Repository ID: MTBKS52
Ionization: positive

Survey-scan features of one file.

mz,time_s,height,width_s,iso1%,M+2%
182.964,5,1.0e1,4,-,-
139.020,6,8.1e0,5,-,-
145.932,7,3.0e1,11,-,-
114.973,8,1.2e1,4,-,-
128.954,9,4.2e1,7,-,-
158.009,9,8.1e0,4,-,-
135.948,9,1.6e1,11,-,-
111.020,10,1.0e1,7,-,-
143.960,10,1.9e1,13,-,-
112.960,11,1.2e1,7,-,-
139.963,12,1.1e1,6,-,-
163.942,18,1.2e1,4,-,-
258.887,18,1.0e1,4,-,-
114.966,19,1.3e1,7,-,-
135.946,19,1.6e1,3,-,-
107.954,20,1.2e1,7,-,-
117.936,21,2.7e1,12,-,-
142.958,22,1.0e1,5,-,-
139.966,23,1.3e1,7,-,-
113.964,24,4.9e1,18,-,-
186.957,26,2.8e1,19,-,-
135.944,30,1.5e1,11,-,-
142.960,31,1.4e1,6,-,-
130.966,32,3.5e1,10,-,-
130.971,32,4.3e1,4,-,-
145.935,32,2.6e1,3,-,-
135.948,33,9.1e0,5,-,-
159.968,34,1.0e1,6,-,-
112.962,34,9.1e0,3,-,-
149.953,36,9.1e0,4,-,-
139.027,37,9.1e0,7,-,-
128.952,38,3.6e1,11,-,-
118.943,38,1.8e1,5,-,-
143.962,39,2.0e1,14,-,-
142.965,40,1.2e1,4,-,-
281.051,41,8.1e0,4,-,-
105.005,42,3.8e1,4,-,-
700.784,42,4.9e1,3,-,-
384.927,42,4.9e1,3,-,-
100.025,42,4.7e1,4,-,-
270.948,42,3.7e1,3,-,-
130.019,42,3.6e1,3,-,-
483.859,42,2.6e1,4,-,-
645.832,42,1.9e1,3,-,-
116.985,42,1.7e1,3,-,-
512.812,42,1.6e1,3,-,-
224.904,42,1.4e1,3,-,-
201.972,43,5.2e1,3,-,-
446.833,43,3.4e1,3,-,-
475.786,43,3.2e1,3,-,-
132.999,43,3.1e1,4,-,-
557.851,43,2.8e1,3,-,-
245.867,43,2.8e1,4,-,-
149.957,43,2.0e1,3,-,-
151.953,43,1.5e1,4,-,-
263.937,43,2.8e1,3,-,-
445.832,43,2.7e1,4,-,-
265.932,43,2.2e1,4,-,-
272.946,43,2.0e1,4,-,-
153.036,43,1.9e1,4,-,-
328.893,43,1.9e1,3,-,-
443.880,43,1.8e1,3,-,-
680.709,46,4.5e1,3,-,-
764.660,47,5.1e1,2,-,-
1436.355,47,5.0e1,3,-,-
1107.497,47,4.8e1,2,-,-
1234.439,47,4.6e1,3,-,-
1528.299,47,4.5e1,2,-,-
1588.278,47,5.0e1,2,-,-
1350.398,47,4.9e1,3,-,-
1410.341,47,4.4e1,3,-,-
1119.479,47,4.1e1,2,-,-
1580.271,47,4.0e1,3,-,-
214.844,50,5.0e1,4,-,-
186.019,51,4.3e1,4,-,-
120.063,51,3.4e1,4,-,-
483.968,51,1.7e1,3,-,-
177.061,52,4.9e1,3,-,-
203.053,52,4.3e1,4,-,-
120.068,52,3.2e1,4,-,-
262.103,52,3.2e1,3,-,-
118.086,52,3.0e1,2,-,-
127.038,53,2.5e1,3,-,-
252.972,53,2.0e1,3,-,-
128.953,53,1.1e1,3,-,-
249.036,53,4.4e1,5,-,-
130.966,54,1.6e1,5,-,-
166.087,54,1.0e1,3,-,-
265.014,55,3.8e1,3,-,-
134.042,56,2.6e1,5,-,-
305.130,56,1.8e1,4,-,-
1027.363,57,5.2e1,2,-,-
112.049,57,4.4e1,3,-,-
134.046,57,2.7e1,7,-,-
884.750,57,2.6e1,3,-,-
204.087,57,2.5e1,4,-,-
115.038,57,2.5e1,4,-,-
217.128,57,4.8e1,3,-,-
152.055,57,4.1e1,2,-,-
775.131,57,4.0e1,3,-,-
448.169,57,3.5e1,3,-,-
337.086,57,2.9e1,3,-,-
115.042,57,2.4e1,5,-,-
143.036,57,1.2e1,5,-,-
397.045,58,4.8e1,4,-,-
777.127,58,2.9e1,5,-,-
433.018,58,2.6e1,7,-,-
455.019,58,2.0e1,3,-,-
531.064,59,3.9e1,6,26,-
553.060,59,2.3e1,4,-,-
494.011,59,2.2e1,7,-,-
495.016,59,3.8e1,6,-,-
874.085,59,1.8e1,4,-,-
460.200,60,4.5e1,4,-,-
569.917,60,1.6e1,5,-,-
210.942,61,1.7e1,6,-,-
393.986,62,1.8e1,4,-,-
177.958,62,1.2e1,7,-,-
159.945,62,1.2e1,4,-,-
286.918,62,1.0e1,3,-,-
334.977,63,1.5e1,3,-,-
229.978,63,1.4e1,2,-,-
265.020,64,1.8e1,3,-,-
157.014,65,3.0e1,16,-,-
326.972,65,9.3e0,4,-,-
277.033,66,3.7e1,9,-,-
321.967,66,2.7e1,11,-,-
185.006,66,2.1e1,7,-,-
114.967,66,1.0e1,4,-,-
133.058,66,1.9e1,6,-,-
129.019,66,1.3e1,5,-,-
286.930,66,1.3e1,3,-,-
322.967,67,5.2e1,9,-,-
177.952,67,9.1e0,5,-,-
130.052,67,2.3e1,11,-,-
362.993,67,2.1e1,4,-,-
333.977,67,1.5e1,2,-,-
159.945,67,1.5e1,4,-,-
187.943,68,9.1e0,5,-,-
116.068,68,9.0e0,5,-,-
143.956,69,1.8e1,3,-,-
189.037,69,1.5e1,10,-,-
285.913,69,9.9e0,2,-,-
115.039,70,1.4e1,6,-,-
259.960,71,1.4e1,6,-,-
259.968,72,1.6e1,6,-,-
128.951,73,2.9e1,19,-,-
277.104,74,3.3e1,5,-,-
113.965,74,3.1e1,17,-,-
158.962,75,3.1e1,5,-,-
186.955,75,9.0e0,4,-,-
152.061,76,2.6e1,5,-,-
129.013,78,9.9e0,5,-,-
101.022,78,1.8e1,2,-,-
356.150,78,1.3e1,3,-,-
261.057,79,4.5e1,5,-,-
136.063,79,3.1e1,4,-,-
242.555,79,1.3e1,3,-,-
246.142,79,1.0e1,2,-,-
111.025,79,9.1e0,7,-,-
161.091,79,3.1e1,3,-,-
114.971,79,9.1e0,8,-,-
117.938,80,1.1e1,13,-,-
157.024,80,1.4e1,3,-,-
141.961,81,4.8e1,19,-,-
186.960,81,1.0e1,5,-,-
130.045,82,1.3e1,3,-,-
143.955,83,1.8e1,5,-,-
227.014,83,3.7e1,4,-,-
186.955,84,1.1e1,3,-,-
269.972,84,2.4e1,5,-,-
432.962,84,1.0e1,6,-,-
115.041,84,9.1e0,12,-,-
117.931,85,1.1e1,6,-,-
231.011,85,2.0e1,3,-,-
104.054,86,2.2e1,4,-,-
139.024,86,9.1e0,5,-,-
130.970,86,2.5e1,5,-,-
123.054,88,2.4e1,5,-,-
123.009,88,2.2e1,3,-,-
222.062,89,5.2e1,3,-,-
405.977,89,5.1e1,5,-,-
337.592,89,2.7e1,3,-,-
673.187,89,2.2e1,3,-,-
329.928,89,1.9e1,3,-,-
435.979,89,1.7e1,5,-,-
148.066,89,1.3e1,4,-,-
643.165,89,1.1e1,4,-,-
665.133,89,1.1e1,3,-,-
289.977,89,1.4e1,3,-,-
193.031,89,1.2e1,3,-,-
157.017,90,4.6e1,3,-,-
406.152,90,3.5e1,4,-,-
322.080,90,3.1e1,10,-,-
147.033,90,2.6e1,4,-,-
111.006,90,4.8e1,4,-,-
263.956,90,4.1e1,5,-,-
201.957,90,3.6e1,3,-,-
335.939,91,3.3e1,4,-,-
277.031,91,1.5e1,3,-,-
229.157,92,3.5e1,5,-,-
202.956,92,1.0e1,4,-,-
111.029,93,1.4e1,2,-,-
130.967,94,3.5e1,13,-,-
130.049,95,4.1e1,7,-,-
128.955,95,2.6e1,3,-,-
170.084,96,1.9e1,5,-,-
135.949,96,1.0e1,6,-,-
156.973,96,8.1e0,3,-,-
113.963,97,3.1e1,4,-,-
228.969,98,4.8e1,5,-,-
166.061,100,2.9e1,7,-,-
117.937,101,1.1e1,9,-,-
121.063,101,1.1e1,3,-,-
128.952,102,4.2e1,17,-,-
135.950,103,8.1e0,3,-,-
111.025,104,1.5e1,6,-,-
130.965,105,3.0e1,6,-,-
143.957,105,2.6e1,7,-,-
130.048,105,2.1e1,6,-,-
145.931,105,1.9e1,7,-,-
322.081,106,4.5e1,10,35,-
229.959,106,9.1e0,4,-,-
117.940,107,2.3e1,5,-,-
130.052,108,1.6e1,4,-,-
330.060,109,4.1e1,4,-,-
186.960,109,1.7e1,9,-,-
245.075,111,1.4e1,3,-,-
229.153,112,3.2e1,4,-,-
119.050,113,5.2e1,2,-,-
130.051,113,2.5e1,6,-,-
217.955,113,3.2e1,4,-,-
307.575,113,3.2e1,4,-,-
145.962,113,1.1e1,5,-,-
152.054,114,2.5e1,3,-,-
219.136,114,1.9e1,5,-,-
298.564,114,1.4e1,3,-,-
450.200,114,1.3e1,3,-,-
230.985,114,1.0e1,3,-,-
113.965,114,4.7e1,12,-,-
269.163,114,3.9e1,3,-,-
128.954,116,4.0e1,11,-,-
170.048,116,2.7e1,3,-,-
143.961,116,1.1e1,3,-,-
169.013,117,1.7e1,4,-,-
117.937,117,9.2e0,3,-,-
348.072,118,3.1e1,2,-,-
139.021,119,1.4e1,7,-,-
145.933,119,1.2e1,4,-,-
121.067,119,2.2e1,3,-,-
153.074,121,1.1e1,3,-,-
703.157,121,9.1e0,4,-,-
115.967,121,1.0e1,5,-,-
116.070,122,1.7e1,5,-,-
134.103,123,8.1e0,3,-,-
130.968,126,4.5e1,22,-,-
186.958,126,2.2e1,13,-,-
159.968,127,1.3e1,3,-,-
143.960,127,1.2e1,2,-,-
112.959,127,1.1e1,6,-,-
114.970,127,1.3e1,6,-,-
334.165,128,3.1e1,4,-,-
268.110,128,1.5e1,4,-,-
145.933,128,1.4e1,6,-,-
111.020,129,1.7e1,8,-,-
100.510,129,8.3e0,4,-,-
139.027,130,8.1e0,4,-,-
478.122,130,1.7e1,2,-,-
115.969,130,1.1e1,6,-,-
143.953,131,1.3e1,7,-,-
481.102,131,3.0e1,3,-,-
568.138,132,4.3e1,2,-,-
132.105,133,1.3e1,3,-,-
114.975,138,1.9e1,3,-,-
115.964,138,1.2e1,8,-,-
538.126,138,5.0e1,3,-,-
111.982,139,1.0e1,7,-,-
189.120,140,2.6e1,3,-,-
112.957,141,1.0e1,3,-,-
142.968,141,9.1e0,5,-,-
114.965,143,1.0e1,6,-,-
143.958,143,1.2e1,12,-,-
186.955,145,2.2e1,8,-,-
305.121,146,4.7e1,3,-,-
186.960,149,2.4e1,5,-,-
100.510,149,9.1e0,4,-,-
111.018,150,2.2e1,5,-,-
115.964,150,1.3e1,7,-,-
116.070,151,1.7e1,3,-,-
139.020,152,9.6e0,4,-,-
149.061,153,3.0e1,4,-,-
103.053,153,2.4e1,3,-,-
219.129,155,1.2e1,2,-,-
311.117,156,1.8e1,4,-,-
114.971,156,1.5e1,8,-,-
137.062,156,1.9e1,3,-,-
344.089,156,1.6e1,3,-,-
295.133,157,1.3e1,2,-,-
111.023,158,2.2e1,9,-,-
332.184,158,1.5e1,3,-,-
112.956,158,1.1e1,4,-,-
139.024,158,1.0e1,5,-,-
186.958,158,2.6e1,12,-,-
117.934,158,1.1e1,4,-,-
141.959,159,4.2e1,7,-,-
370.000,159,3.9e1,3,-,-
115.962,159,8.3e0,4,-,-
182.970,160,1.3e1,5,-,-
186.961,161,2.4e1,6,-,-
111.983,162,1.4e1,8,-,-
242.101,163,5.2e1,2,-,-
422.151,163,1.0e1,2,-,-
308.097,163,1.7e1,2,-,-
173.128,164,1.2e1,3,-,-
111.019,165,2.2e1,10,-,-
145.932,165,1.4e1,4,-,-
139.025,167,1.1e1,12,-,-
156.969,167,9.1e0,5,-,-
158.085,167,8.2e0,4,-,-
243.142,168,1.5e1,3,-,-
114.969,168,8.6e0,4,-,-
128.955,169,4.1e1,5,-,-
159.967,169,1.0e1,10,-,-
112.015,170,9.9e0,5,-,-
219.052,171,2.6e1,2,-,-
233.152,172,4.8e1,2,-,-
241.892,172,8.1e0,6,-,-
203.140,172,4.7e1,4,-,-
259.042,172,3.7e1,6,-,-
132.103,172,1.8e1,4,-,-
114.968,173,1.5e1,3,-,-
100.508,174,9.1e0,3,-,-
363.166,175,2.7e1,5,-,-
360.212,175,1.3e1,4,-,-
169.978,175,1.0e1,4,-,-
111.022,176,2.4e1,9,-,-
145.929,176,1.1e1,5,-,-
115.967,178,1.1e1,7,-,-
111.985,179,1.4e1,10,-,-
156.964,180,8.1e0,8,-,-
117.937,180,1.4e1,8,-,-
128.953,181,4.3e1,9,-,-
499.102,181,1.3e1,5,-,-
112.957,181,1.0e1,4,-,-
186.958,182,3.4e1,13,-,-
298.098,182,4.9e1,4,-,-
302.210,183,1.2e1,3,-,-
154.991,185,1.0e1,6,-,-
157.999,185,1.1e1,6,-,-
231.174,186,4.2e1,3,-,-
145.932,186,1.4e1,8,-,-
112.015,186,1.2e1,2,-,-
159.963,186,9.1e0,5,-,-
128.951,187,3.4e1,3,-,-
229.152,188,3.5e1,5,-,-
229.157,189,4.2e1,8,-,-
115.965,189,1.0e1,3,-,-
172.001,189,1.2e1,3,-,-
169.982,190,9.8e0,5,-,-
141.963,191,3.1e1,5,-,-
130.064,191,1.8e1,4,-,-
112.019,191,9.1e0,6,-,-
154.995,191,8.1e0,7,-,-
146.063,192,3.2e1,2,-,-
209.092,192,1.6e1,2,-,-
406.126,194,1.6e1,4,-,-
111.987,194,1.4e1,10,-,-
112.017,194,9.4e0,3,-,-
110.017,195,1.0e1,3,-,-
114.971,195,1.4e1,8,-,-
112.956,196,1.1e1,7,-,-
172.003,197,1.0e1,5,-,-
114.967,198,1.3e1,5,-,-
159.970,198,1.2e1,5,-,-
186.960,198,2.7e1,6,-,-
111.982,198,1.6e1,5,-,-
145.931,200,1.2e1,7,-,-
758.230,201,1.9e1,3,-,-
158.007,201,1.1e1,5,-,-
112.018,202,9.1e0,7,-,-
236.942,202,9.1e0,4,-,-
190.057,203,1.7e1,5,-,-
115.967,203,1.0e1,4,-,-
186.955,204,3.3e1,14,-,-
599.161,204,1.4e1,5,-,-
551.922,204,9.1e0,5,-,-
110.019,206,1.4e1,4,-,-
159.965,206,1.1e1,5,-,-
117.936,206,1.0e1,6,-,-
382.183,206,9.1e0,4,-,-
182.983,207,1.1e1,5,-,-
111.020,208,2.9e1,43,-,-
321.151,208,1.0e1,3,-,-
316.215,209,1.8e1,3,-,-
145.927,209,1.4e1,7,-,-
112.011,213,9.3e0,3,-,-
158.000,215,9.5e0,6,-,-
111.984,215,1.5e1,13,-,-
156.971,216,8.9e0,4,-,-
634.058,216,3.7e1,3,-,-
